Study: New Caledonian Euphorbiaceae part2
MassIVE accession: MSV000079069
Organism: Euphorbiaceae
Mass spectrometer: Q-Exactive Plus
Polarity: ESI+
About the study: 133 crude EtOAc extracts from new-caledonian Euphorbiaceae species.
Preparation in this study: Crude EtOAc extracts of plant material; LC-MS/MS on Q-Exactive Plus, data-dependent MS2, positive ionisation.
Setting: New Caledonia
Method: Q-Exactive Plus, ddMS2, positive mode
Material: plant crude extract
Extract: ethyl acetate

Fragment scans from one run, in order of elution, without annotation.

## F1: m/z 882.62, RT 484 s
strong (>30%): 881.617 882.620
weak (<5%): 882.982

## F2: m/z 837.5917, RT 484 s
strong (>30%): 837.591

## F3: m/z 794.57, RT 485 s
strong (>30%): 793.565 794.568

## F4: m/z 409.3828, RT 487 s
strong (>30%): 69.070 81.070 95.086 107.086 109.101 121.101 123.117 135.117 137.132 149.132 191.179
medium (5-30%): 83.086 93.070 133.101 147.117 161.132 163.148 189.163

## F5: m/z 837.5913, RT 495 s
strong (>30%): 836.578 837.587

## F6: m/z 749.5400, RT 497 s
strong (>30%): 749.533
weak (<5%): 81.070 95.086 107.086 109.101 463.251 464.256

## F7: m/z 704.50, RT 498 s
strong (>30%): 704.499
weak (<5%): 89.060 419.225 420.230

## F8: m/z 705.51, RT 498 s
strong (>30%): 705.507
weak (<5%): 419.225 420.229

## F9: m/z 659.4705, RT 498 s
strong (>30%): 659.470
weak (<5%): 375.199 376.203

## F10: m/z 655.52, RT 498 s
strong (>30%): 311.294 312.298
medium (5-30%): 89.060
weak (<5%): 57.070 71.086 133.086

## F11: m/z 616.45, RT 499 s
strong (>30%): 616.448
weak (<5%): 331.173

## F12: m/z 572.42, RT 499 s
strong (>30%): 572.422
weak (<5%): 63.850 287.146

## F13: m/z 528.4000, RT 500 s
strong (>30%): 528.396
weak (<5%): 243.121

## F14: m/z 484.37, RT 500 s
strong (>30%): 484.370
weak (<5%): 63.858 199.094

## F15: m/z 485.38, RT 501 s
strong (>30%): 485.378
weak (<5%): 89.060 109.102

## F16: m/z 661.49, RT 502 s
strong (>30%): 661.484
weak (<5%): 64.041 64.045 81.070 89.060

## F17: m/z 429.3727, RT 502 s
strong (>30%): 165.091
medium (5-30%): 57.071 71.086 81.070 85.102 95.086 109.101 149.096 163.112 164.083 166.094 175.112 177.091 191.107 205.122 311.294
weak (<5%): 69.070 219.138

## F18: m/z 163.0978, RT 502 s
strong (>30%): 54.035 81.045 122.071 136.087 163.098
medium (5-30%): 95.061 97.076 107.086 113.964 120.056 121.064 121.076 123.079 140.082
weak (<5%): 68.050 82.053 110.071 146.071

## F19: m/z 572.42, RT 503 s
strong (>30%): 572.421
weak (<5%): 89.060 287.146

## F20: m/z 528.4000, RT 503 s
strong (>30%): 528.395
weak (<5%): 89.060 243.120

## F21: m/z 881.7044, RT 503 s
strong (>30%): 881.696
weak (<5%): 81.070 597.436 821.671

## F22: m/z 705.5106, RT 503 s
strong (>30%): 705.511
weak (<5%): 65.821 645.468

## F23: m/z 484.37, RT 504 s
strong (>30%): 484.369
weak (<5%): 81.070 89.060 95.086 107.086 109.102 199.095

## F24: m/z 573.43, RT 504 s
strong (>30%): 573.432
weak (<5%): 89.060 95.086 287.146

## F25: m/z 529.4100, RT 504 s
strong (>30%): 529.406
weak (<5%): 89.060

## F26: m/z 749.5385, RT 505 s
strong (>30%): 749.534
weak (<5%): 81.070 93.070 95.086 105.070 107.086 109.101 121.101 161.132

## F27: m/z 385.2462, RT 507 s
strong (>30%): 102.012 160.995 273.120 385.246
medium (5-30%): 118.973 274.123
weak (<5%): 57.071 71.086 231.099

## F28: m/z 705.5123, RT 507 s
strong (>30%): 705.511
weak (<5%): 71.086 81.070 89.060 230.012

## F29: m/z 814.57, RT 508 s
strong (>30%): 535.270 536.274
medium (5-30%): 461.233 462.238 507.277 534.263
weak (<5%): 435.253 447.217 448.219 508.281 537.276

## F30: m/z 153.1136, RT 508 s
strong (>30%): 112.087 136.087 153.113
medium (5-30%): 59.061 68.050 69.045 70.066 71.061 85.077 95.061 109.076 110.072 111.080 111.092
weak (<5%): 72.081 83.061 97.077 126.103

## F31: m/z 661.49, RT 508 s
strong (>30%): 661.485
weak (<5%): 57.071 71.086 89.060 133.101

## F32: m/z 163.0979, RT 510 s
strong (>30%): 54.035 81.045 122.071 136.087 163.098
medium (5-30%): 95.061 97.076 107.086 121.064 121.076 123.079 140.082
weak (<5%): 68.050 83.061 113.964 120.056 121.101 146.071

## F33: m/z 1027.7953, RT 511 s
strong (>30%): 525.391
medium (5-30%): 465.370 526.396

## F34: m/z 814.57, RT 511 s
strong (>30%): 535.271 536.274
medium (5-30%): 461.234 462.238 507.278 534.263
weak (<5%): 435.255 447.217 448.222 508.281 537.277

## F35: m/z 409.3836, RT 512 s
strong (>30%): 69.071 81.070 95.086 107.086 109.102 121.101 123.117 135.117 137.133 149.133 163.148 191.180
medium (5-30%): 83.086 93.070 133.101 147.117 161.132 203.180

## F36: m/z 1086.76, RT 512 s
strong (>30%): 1085.755 1086.758

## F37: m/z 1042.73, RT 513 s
strong (>30%): 1041.728 1042.730

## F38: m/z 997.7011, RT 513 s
strong (>30%): 997.701

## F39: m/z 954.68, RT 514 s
strong (>30%): 953.675 954.678

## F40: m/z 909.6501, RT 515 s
strong (>30%): 909.649

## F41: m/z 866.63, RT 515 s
strong (>30%): 865.624 866.627

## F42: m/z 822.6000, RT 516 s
strong (>30%): 821.596 822.599

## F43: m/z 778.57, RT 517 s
strong (>30%): 777.569 778.572

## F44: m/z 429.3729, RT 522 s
strong (>30%): 57.071 69.071 71.086 81.070 83.086 85.102 95.086 97.102 109.102 165.091 175.112 311.294 411.362 429.373
medium (5-30%): 123.117 149.096 159.117 163.112

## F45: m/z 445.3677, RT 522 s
strong (>30%): 57.071 69.071 71.086 81.070 83.086 95.086 97.102 107.086 139.075 165.091
medium (5-30%): 55.055 85.102 93.070 109.101 111.117 121.101 123.117 165.055

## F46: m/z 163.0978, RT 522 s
strong (>30%): 54.035 81.045 122.071 136.087 163.098
medium (5-30%): 95.061 97.077 121.064 121.076 123.080 140.082
weak (<5%): 68.050 82.053 83.061 107.086 113.964 120.056 146.071

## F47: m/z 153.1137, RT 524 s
strong (>30%): 111.092 112.087 136.087 153.113
medium (5-30%): 59.061 68.050 69.045 70.066 71.061 83.061 85.077 95.061 97.076 109.077 110.072 111.080 126.103 135.092

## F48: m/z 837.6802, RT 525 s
strong (>30%): 837.671
weak (<5%): 81.071 95.086 107.086 553.412

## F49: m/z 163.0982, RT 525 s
strong (>30%): 54.035 81.045 122.072 136.087 163.098
medium (5-30%): 95.061 121.064 121.076 123.079 140.082
weak (<5%): 82.053 83.061 97.077 107.086 110.072 113.964 120.056 146.072

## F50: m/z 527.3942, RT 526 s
strong (>30%): 527.392
medium (5-30%): 89.060 133.086
weak (<5%): 57.071 69.071 71.086 83.086 85.102 90.064 177.113 243.121

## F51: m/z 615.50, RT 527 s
strong (>30%): 81.070 89.060 95.086 133.086
medium (5-30%): 55.055 57.071 67.055 69.070 71.086 83.086 93.070 107.086 109.102 119.086 121.102 135.117 145.101 147.117

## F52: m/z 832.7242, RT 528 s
strong (>30%): 311.294
medium (5-30%): 89.060 312.298
weak (<5%): 71.086 85.102 95.086 133.086

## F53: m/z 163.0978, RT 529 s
strong (>30%): 54.035 81.045 122.071 136.087 163.098
medium (5-30%): 95.061 97.076 121.064 121.076 123.079 140.082 146.071
weak (<5%): 80.037 82.053 107.061 107.086 113.964 120.056

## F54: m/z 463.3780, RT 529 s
strong (>30%): 57.071 69.070 71.086 83.086 137.060 139.075 177.091 445.367
medium (5-30%): 55.055 81.070 85.102 95.086 97.101 125.060 151.075 165.054 179.070 403.357

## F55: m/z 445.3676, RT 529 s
strong (>30%): 69.070 177.091
medium (5-30%): 55.055 57.071 71.086 81.070 83.086 85.102 95.086 97.102 137.060 139.075 149.096 151.075 165.055 165.091 179.070 403.356

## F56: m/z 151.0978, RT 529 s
strong (>30%): 110.072 111.079 151.098
medium (5-30%): 67.030 68.050 69.045 82.066 83.061 109.076 110.083 124.087 134.071
weak (<5%): 63.953 84.056 93.045 97.076 122.071 123.092

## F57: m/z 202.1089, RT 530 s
strong (>30%): 161.082
medium (5-30%): 79.030 93.045 120.056 162.090 179.092 202.109
weak (<5%): 68.050 95.061 119.061 121.064 134.071 145.101 159.117 175.098

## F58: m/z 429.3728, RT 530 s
strong (>30%): 165.091
medium (5-30%): 57.071 69.070 71.086 81.070 83.086 95.086 107.086 109.101 121.101 123.117 149.096 163.112 164.083 177.091 191.107 205.122 311.294

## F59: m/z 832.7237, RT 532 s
strong (>30%): 311.294
medium (5-30%): 89.060 312.298
weak (<5%): 71.086 85.102 133.086

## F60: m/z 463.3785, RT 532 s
strong (>30%): 57.071 69.071 71.086 83.086 137.060 139.075 177.091 445.368
medium (5-30%): 63.998 81.070 85.102 89.060 97.102 151.076 165.054 179.070 193.085 403.357
